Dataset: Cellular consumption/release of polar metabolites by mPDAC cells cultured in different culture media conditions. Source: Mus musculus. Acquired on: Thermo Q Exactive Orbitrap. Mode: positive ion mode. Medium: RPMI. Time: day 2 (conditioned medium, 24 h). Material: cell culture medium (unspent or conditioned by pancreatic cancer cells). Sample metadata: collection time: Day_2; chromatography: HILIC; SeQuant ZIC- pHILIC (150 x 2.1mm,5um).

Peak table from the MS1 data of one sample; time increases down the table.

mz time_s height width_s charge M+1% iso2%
156.084 653 6.1e4 30 - - -
114.092 653 5.1e4 23 - - -
104.079 653 5.0e4 16 - - -
416.216 653 4.7e4 53 - - -
250.179 653 4.5e4 12 - - -
113.169 654 1.8e5 14 - - -
322.911 654 9.3e4 18 - - -
305.146 654 8.2e4 17 - - -
104.113 654 7.5e4 8 - - -
209.178 654 6.1e4 23 - - -
87.056 654 5.2e4 23 - - -
553.891 654 5.2e4 8 - - -
277.096 654 5.1e4 19 - - -
128.954 656 4.4e5 20 - - -
263.136 656 2.9e5 13 - - -
104.118 656 9.7e4 13 - - -
113.177 656 7.7e4 12 - - -
262.125 656 7.3e4 14 - - -
647.460 656 6.3e4 17 - - -
299.116 656 6.0e4 22 - - -
340.349 656 4.8e4 27 - - -
360.325 656 4.7e4 22 - - -
174.113 656 4.3e4 8 - - -
377.146 657 2.3e5 29 - - -
365.106 657 1.9e5 20 - - -
275.174 657 8.2e4 22 - - -
250.192 657 5.6e4 14 - - -
138.092 657 5.5e4 21 - - -
344.229 657 4.7e4 46 - - -
360.151 658 8.3e4 30 - - -
203.053 658 6.6e4 24 - - -
193.095 658 5.2e4 22 - - -
753.792 658 4.4e4 12 - - -
310.152 659 4.2e5 12 - - -
332.134 659 1.1e5 12 - - -
372.191 659 1.0e5 38 - - -
195.155 659 8.1e4 24 - - -
212.087 659 7.4e4 23 - - -
316.189 659 7.0e4 24 - - -
304.028 659 5.8e4 8 - - -
346.970 659 5.8e4 7 - - -
358.224 659 5.1e4 12 - - -
318.301 659 4.4e4 19 - - -
240.128 660 2.8e5 14 - - -
300.108 660 1.3e5 16 - - -
324.219 660 1.2e5 10 - - -
283.123 660 1.0e5 53 - - -
163.098 660 1.0e5 29 - - -
159.535 660 8.7e4 25 - - -
638.153 660 8.5e4 13 - - -
140.082 660 6.8e4 36 - - -
405.200 660 5.8e4 16 - - -
156.139 660 5.1e4 54 - - -
213.095 660 5.0e4 7 - - -
680.480 660 4.9e4 41 - - -
344.245 660 4.7e4 10 - - -
74.024 660 4.7e4 7 - - -
278.988 662 2.0e5 11 - - -
189.135 662 1.4e5 26 - - -
525.021 662 1.1e5 8 - - -
250.052 662 8.8e4 19 - - -
160.181 662 8.0e4 13 - - -
547.002 662 7.6e4 7 - - -
236.074 662 4.6e4 8 - - -
138.055 662 4.4e4 18 - - -
186.149 662 4.3e4 10 - - -
284.996 663 5.6e5 12 1 9 11
306.978 663 2.5e5 13 - - -
318.199 663 1.8e5 16 - - -
235.081 663 7.8e4 7 - - -
282.170 663 5.3e4 13 - - -
283.166 663 4.5e4 13 - - -
240.168 664 4.1e5 8 - - -
271.028 664 3.9e5 10 - - -
271.182 664 1.9e5 11 - - -
314.215 664 1.8e5 17 - - -
251.042 664 1.1e5 12 - - -
302.148 664 1.1e5 10 - - -
242.030 664 1.1e5 12 - - -
79.990 664 7.6e4 24 - - -
212.161 664 6.3e4 6 - - -
286.209 664 6.0e4 10 - - -
662.498 664 5.7e4 8 - - -
131.091 664 5.7e4 30 - - -
440.386 664 5.4e4 42 - - -
162.113 664 4.7e4 12 - - -
288.177 665 4.7e5 12 - - -
232.141 665 3.4e5 8 - - -
271.190 665 1.2e5 7 - - -
303.178 665 1.1e5 11 - - -
122.027 665 1.1e5 51 - - -
481.056 665 9.6e4 8 - - -
231.098 665 6.8e4 18 - - -
151.984 665 6.7e4 8 - - -
190.050 665 5.5e4 48 - - -
287.174 665 5.2e4 8 - - -
159.594 665 4.6e4 12 - - -
299.196 666 1.2e5 8 - - -
306.188 666 9.8e4 8 - - -
248.043 666 8.4e4 10 - - -
120.012 666 7.5e4 12 - - -
318.080 666 6.8e4 6 - - -
277.152 666 6.8e4 14 - - -
349.213 666 6.6e4 8 - - -
245.150 666 4.5e4 13 - - -
382.973 668 6.4e4 6 - - -
167.082 668 5.5e4 52 - - -
100.087 668 4.7e4 18 - - -
243.120 669 3.0e5 6 - - -
136.043 669 2.0e5 37 - - -
152.074 669 1.8e5 12 - - -
235.093 669 1.5e5 7 - - -
271.134 669 1.4e5 17 - - -
164.930 669 8.9e4 6 - - -
238.059 669 6.2e4 11 - - -
295.114 669 5.3e4 13 - - -
212.128 669 5.3e4 48 - - -
306.132 670 2.0e5 6 - - -
262.908 670 1.2e5 6 - - -
260.077 670 7.5e4 5 - - -
159.537 670 7.0e4 12 - - -
403.085 670 6.3e4 11 - - -
250.093 670 6.2e4 11 - - -
300.893 670 5.8e4 5 - - -
318.125 670 5.2e4 5 - - -
536.821 675 5.8e4 12 - - -
634.797 675 5.5e4 12 - - -
414.898 675 5.2e4 13 - - -
336.895 676 2.5e5 15 - - -
353.921 676 1.7e5 16 - - -
671.798 676 5.2e4 15 - - -
654.771 676 4.4e4 11 - - -
438.843 677 2.9e5 12 - - -
433.888 677 2.4e5 11 - - -
531.866 677 1.2e5 11 - - -
557.861 677 5.1e4 16 - - -
416.861 678 2.6e5 11 - - -
629.841 678 8.7e4 11 - - -
460.825 678 8.2e4 13 - - -
540.835 678 4.7e4 13 - - -
414.885 680 6.3e4 18 - - -
676.753 681 6.5e4 13 - - -
358.877 683 1.9e5 21 - - -
252.081 683 1.1e5 15 - - -
229.095 683 4.4e4 15 - - -
338.903 685 9.5e4 27 - - -
436.880 685 7.5e4 21 - - -
218.125 686 4.3e5 13 - - -
278.911 686 5.7e4 27 - - -
534.857 686 4.6e4 19 - - -
471.220 687 1.7e5 16 - - -
478.836 688 1.3e5 21 - - -
237.088 688 6.3e4 36 - - -
458.862 688 5.1e4 30 - - -
247.141 689 5.1e5 17 - - -
212.085 689 8.5e4 42 - - -
380.859 691 1.2e5 30 - - -
198.098 691 1.1e5 15 - - -
244.080 692 3.1e5 12 1 9 -
203.053 693 3.0e5 11 - - -
130.061 694 5.2e4 89 - - -
248.144 694 5.1e4 18 - - -
289.140 694 4.4e4 7 - - -
272.126 695 3.2e5 11 - - -
222.118 695 8.5e4 14 - - -
295.151 695 5.2e4 13 - - -
293.146 697 2.0e5 12 - - -
262.908 697 1.8e5 47 - - -
202.108 697 4.7e4 35 - - -
240.926 698 1.5e5 42 - - -
247.104 698 1.1e5 11 - - -
521.114 698 6.3e4 8 - - -
293.223 698 5.3e4 22 - - -
187.120 699 9.6e4 14 - - -
349.213 699 8.6e4 16 - - -
202.125 699 8.2e4 10 - - -
275.172 699 6.4e4 17 - - -
330.203 699 6.0e4 17 - - -
145.986 699 5.7e4 64 - - -
295.114 699 5.2e4 22 - - -
392.288 699 4.7e4 75 - - -
337.145 700 2.9e5 16 - - -
363.169 700 2.1e5 18 - - -
337.206 700 1.5e5 17 - - -
301.151 700 1.2e5 14 - - -
159.534 700 1.2e5 17 - - -
257.107 700 9.1e4 12 - - -
337.224 700 8.8e4 16 - - -
443.151 700 5.9e4 14 - - -
294.445 700 5.0e4 19 - - -
340.884 700 4.6e4 8 - - -
92.482 700 4.5e4 23 - - -
115.618 700 4.4e4 17 - - -
753.798 700 4.4e4 14 - - -
140.156 701 3.1e5 20 - - -
359.155 701 2.1e5 14 - - -
518.128 701 1.1e5 17 - - -
337.212 701 1.1e5 14 - - -
548.261 701 9.4e4 13 - - -
360.884 701 6.7e4 29 - - -
